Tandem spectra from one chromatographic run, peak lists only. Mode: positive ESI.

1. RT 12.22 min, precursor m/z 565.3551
> 50 %: 565.3550 547.3442 | 5–20 %: 548.3478 | ≤ 5 %: 374.2232 373.2191 193.0493 149.0224

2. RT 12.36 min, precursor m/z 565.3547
> 50 %: 565.3553 547.3448 | 5–20 %: 548.3478

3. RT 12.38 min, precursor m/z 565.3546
> 50 %: 565.3553 547.3447 | 5–20 %: 548.3478

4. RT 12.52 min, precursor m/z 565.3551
> 50 %: 565.3556 547.3450 | 5–20 %: 548.3482 | ≤ 5 %: 149.0237

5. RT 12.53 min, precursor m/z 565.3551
> 50 %: 565.3558 547.3451 | 5–20 %: 548.3484

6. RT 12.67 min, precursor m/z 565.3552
> 50 %: 565.3557 547.3451 | 5–20 %: 548.3486 | ≤ 5 %: 506.1722 478.1035 380.1039 255.1700 218.1174

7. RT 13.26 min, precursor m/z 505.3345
> 50 %: 505.3347 | 20–50 %: 504.3223

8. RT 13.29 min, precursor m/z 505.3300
> 50 %: 505.3344 | 20–50 %: 504.3226

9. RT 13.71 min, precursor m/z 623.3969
> 50 %: 623.3975 605.3868 | 5–20 %: 606.3890 | ≤ 5 %: 605.2968 491.2649 342.9968 304.9146 193.0495 188.8705 149.0234

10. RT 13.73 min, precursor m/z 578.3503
> 50 %: 372.2353 | 20–50 %: 546.3241 | 5–20 %: 578.3505 | ≤ 5 %: 561.3635 547.3254 505.2992 430.2403 416.2232 387.2358 373.2322

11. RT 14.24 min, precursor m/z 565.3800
> 50 %: 565.3817 | 5–20 %: 564.3791

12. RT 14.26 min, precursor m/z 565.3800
> 50 %: 565.3819 | 5–20 %: 564.3794

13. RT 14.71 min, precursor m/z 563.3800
> 50 %: 563.3754 | 20–50 %: 562.3638

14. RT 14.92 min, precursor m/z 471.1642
> 50 %: 149.0230 | 20–50 %: 341.0650 217.0855 193.0492 | 5–20 %: 385.0912 359.0756 261.1118 150.0263 69.0696 | ≤ 5 %: 199.0750

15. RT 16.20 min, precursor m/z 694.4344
> 50 %: 488.3192 | 20–50 %: 694.4349 489.3081 | 5–20 %: 662.4090 | ≤ 5 %: 663.4116 546.3256 503.3190 490.3061

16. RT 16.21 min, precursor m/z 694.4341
> 50 %: 488.3193 | 20–50 %: 694.4343 489.3090 | 5–20 %: 662.4092 | ≤ 5 %: 663.4078 621.3806 546.3245 503.3210 490.3069 314.1932

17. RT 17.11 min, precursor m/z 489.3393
> 50 %: 489.3396 | ≤ 5 %: 446.2784

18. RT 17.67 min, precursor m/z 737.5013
> 50 %: 737.5013

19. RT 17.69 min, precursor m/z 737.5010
> 50 %: 737.5015

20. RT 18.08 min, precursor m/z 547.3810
> 50 %: 547.3860 | ≤ 5 %: 490.3409 489.3387 254.1395 198.1124

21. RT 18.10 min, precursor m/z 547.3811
> 50 %: 547.3852 | ≤ 5 %: 490.3438 489.3388 149.0236

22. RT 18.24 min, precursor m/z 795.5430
> 50 %: 795.5426

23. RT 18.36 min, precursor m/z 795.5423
> 50 %: 795.5425

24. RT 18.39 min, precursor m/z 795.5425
> 50 %: 795.5421

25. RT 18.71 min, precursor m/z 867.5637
> 50 %: 867.5638 796.5456 795.5428 | 20–50 %: 345.1881 | 5–20 %: 797.5482 461.2701 403.2295 389.2509 331.2089 287.1454

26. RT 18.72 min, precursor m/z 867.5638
> 50 %: 867.5635 796.5462 795.5427 | 5–20 %: 797.5495 403.2291 389.2499 385.2188 345.1882 331.2088 287.1461

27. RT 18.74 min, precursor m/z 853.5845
> 50 %: 853.5840

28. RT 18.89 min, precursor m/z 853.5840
> 50 %: 853.5842

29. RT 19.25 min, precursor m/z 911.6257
> 50 %: 911.6254

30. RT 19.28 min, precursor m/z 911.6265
> 50 %: 911.6257

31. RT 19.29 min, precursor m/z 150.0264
> 50 %: 150.0267 | 5–20 %: 122.0315 | ≤ 5 %: 121.0283 112.0471 66.0418

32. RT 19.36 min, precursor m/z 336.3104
> 50 %: 294.1699 | 5–20 %: 308.1832 280.8982 234.1832 234.1554 207.2580 203.1180 178.1209 168.8925 135.1159

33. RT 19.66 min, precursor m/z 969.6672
> 50 %: 969.6672 | ≤ 5 %: 659.6774 602.3483 427.3566 395.2072 192.8024 182.1923 156.1721 152.8522 142.9816

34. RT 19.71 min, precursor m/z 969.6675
> 50 %: 969.6671 | ≤ 5 %: 722.1448 528.6940 242.9510 82.0063

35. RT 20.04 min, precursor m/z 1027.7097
> 50 %: 1027.7091 | ≤ 5 %: 883.2744 846.1973 705.5953 583.7288 521.5534 378.1397 166.1706 155.8356 115.0835

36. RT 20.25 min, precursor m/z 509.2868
> 50 %: 509.2827 | 5–20 %: 492.8094 465.2974 381.2061 351.9442 235.0909 214.7485 129.9120 89.0594 81.0700

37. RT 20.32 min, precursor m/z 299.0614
> 50 %: 281.2268 281.1905 253.1938 211.1486 187.1113 159.1165 123.1164 122.0712 109.1011 95.0852

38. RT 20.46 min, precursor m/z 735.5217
> 50 %: 735.5214

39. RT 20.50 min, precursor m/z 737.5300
> 50 %: 737.5275 | ≤ 5 %: 603.8170 534.3201 471.8489 266.9684 228.1954 169.1562 118.0202 67.9105 67.0918

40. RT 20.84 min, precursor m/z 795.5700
> 50 %: 795.5696 | ≤ 5 %: 600.6287 598.0455 563.3641 528.6296 497.7372 381.2637 156.1026 140.1035 85.0406

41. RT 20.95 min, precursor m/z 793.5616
> 50 %: 793.5637 227.1751 | 20–50 %: 340.2583 228.1788 | 5–20 %: 341.2606 199.1792 196.0183 86.0956 | ≤ 5 %: 578.4208 325.7591

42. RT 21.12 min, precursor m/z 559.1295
> 50 %: 352.2812 | 20–50 %: 559.1340 353.2816 149.0224 | 5–20 %: 464.1697 390.9957 180.8668 168.1796 150.1620 113.8542

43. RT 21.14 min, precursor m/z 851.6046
> 50 %: 851.6052 | ≤ 5 %: 797.3611 645.5109 447.2906 220.0509 199.0543 183.2341 142.9478 96.9278 50.9225

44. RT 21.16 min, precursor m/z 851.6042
> 50 %: 851.6041 | ≤ 5 %: 843.5238 504.6548 401.3504

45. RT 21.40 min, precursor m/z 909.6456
> 50 %: 909.6454 | ≤ 5 %: 704.8871 587.2999 389.2444 144.9158 141.9285 110.9548 72.0548 60.9341

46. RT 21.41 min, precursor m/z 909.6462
> 50 %: 909.6465 | ≤ 5 %: 875.1132 855.0029 734.2312 728.9867 608.1533 584.2199 482.8853 192.7830 116.0347

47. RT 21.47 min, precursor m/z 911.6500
> 50 %: 911.6527 | ≤ 5 %: 830.9603 715.0425 431.2599 387.8603 315.0717 283.0186 237.7902 172.9513 83.0094

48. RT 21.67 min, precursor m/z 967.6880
> 50 %: 967.6876 | ≤ 5 %: 847.1948 482.5551 405.9366 357.9800 149.1876 146.8642 91.0891 79.1036 64.9077

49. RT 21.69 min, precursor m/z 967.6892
> 50 %: 967.6899 | ≤ 5 %: 920.6296 557.3209 530.5624 322.2051 281.8255 260.2440 158.1520 107.0834 96.8746

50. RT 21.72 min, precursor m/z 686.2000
> 50 %: 361.0258 359.0282 91.0570 | 20–50 %: 360.0283 299.0611 285.0089 239.0948 225.0426 167.0553 149.0445

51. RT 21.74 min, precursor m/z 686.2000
> 50 %: 361.0260 359.0280 167.0552 91.0570 | 20–50 %: 360.0285 299.0612 239.0945 225.0426 149.0449 | 5–20 %: 285.0089

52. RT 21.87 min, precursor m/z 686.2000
> 50 %: 361.0261 359.0277 91.0570 | 20–50 %: 360.0281 299.0614 239.0945 225.0426 167.0550 149.0452 | 5–20 %: 301.0576

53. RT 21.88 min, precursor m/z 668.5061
> 50 %: 636.4779 | 5–20 %: 668.5092 311.2921 283.2607 271.1497 249.1272 155.0666 101.0585 | ≤ 5 %: 334.1358 139.0719

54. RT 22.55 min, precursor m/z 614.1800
> 50 %: 301.0592 91.0571 | 20–50 %: 359.0645 357.0671 299.0610 287.0077 241.0918 240.0956 239.0948 167.0550

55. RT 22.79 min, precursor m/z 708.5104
> 50 %: 495.2652 | 20–50 %: 551.3267 439.2026 | 5–20 %: 383.1400 | ≤ 5 %: 666.7198 640.4005 397.1529 394.4772 185.0193 135.8601

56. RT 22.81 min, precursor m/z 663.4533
> 50 %: 495.2651 439.2026 | 20–50 %: 383.1401 | 5–20 %: 551.3277 | ≤ 5 %: 363.1729 327.0781 307.1087 57.0697

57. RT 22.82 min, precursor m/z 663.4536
> 50 %: 495.2659 439.2032 | 20–50 %: 496.2690 383.1407 | 5–20 %: 551.3289 440.2065 | ≤ 5 %: 552.3290 384.1440 327.0780 307.1079

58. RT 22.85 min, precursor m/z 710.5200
> 50 %: 497.2712 496.2683 | 20–50 %: 553.3366 441.2089 440.2058 | 5–20 %: 552.3265 495.2671 439.2016 385.1458 384.1422

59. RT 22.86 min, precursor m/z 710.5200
> 50 %: 497.2716 496.2682 | 20–50 %: 553.3329 441.2081 440.2046 | 5–20 %: 552.3309 495.2664 439.2025 384.1425 | ≤ 5 %: 600.4656

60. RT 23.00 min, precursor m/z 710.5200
> 50 %: 497.2723 496.2686 | 20–50 %: 553.3327 441.2102 440.2056 | 5–20 %: 647.4116 552.3347 495.2659 439.2006 384.1413

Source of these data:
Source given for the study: environmental samples
Instrument: Q Exactive
Preparation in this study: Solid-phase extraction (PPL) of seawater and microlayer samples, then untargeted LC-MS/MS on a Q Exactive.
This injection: setting: seaspray mesocosm; extract: solid-phase extraction (PPL); material: filter
Title: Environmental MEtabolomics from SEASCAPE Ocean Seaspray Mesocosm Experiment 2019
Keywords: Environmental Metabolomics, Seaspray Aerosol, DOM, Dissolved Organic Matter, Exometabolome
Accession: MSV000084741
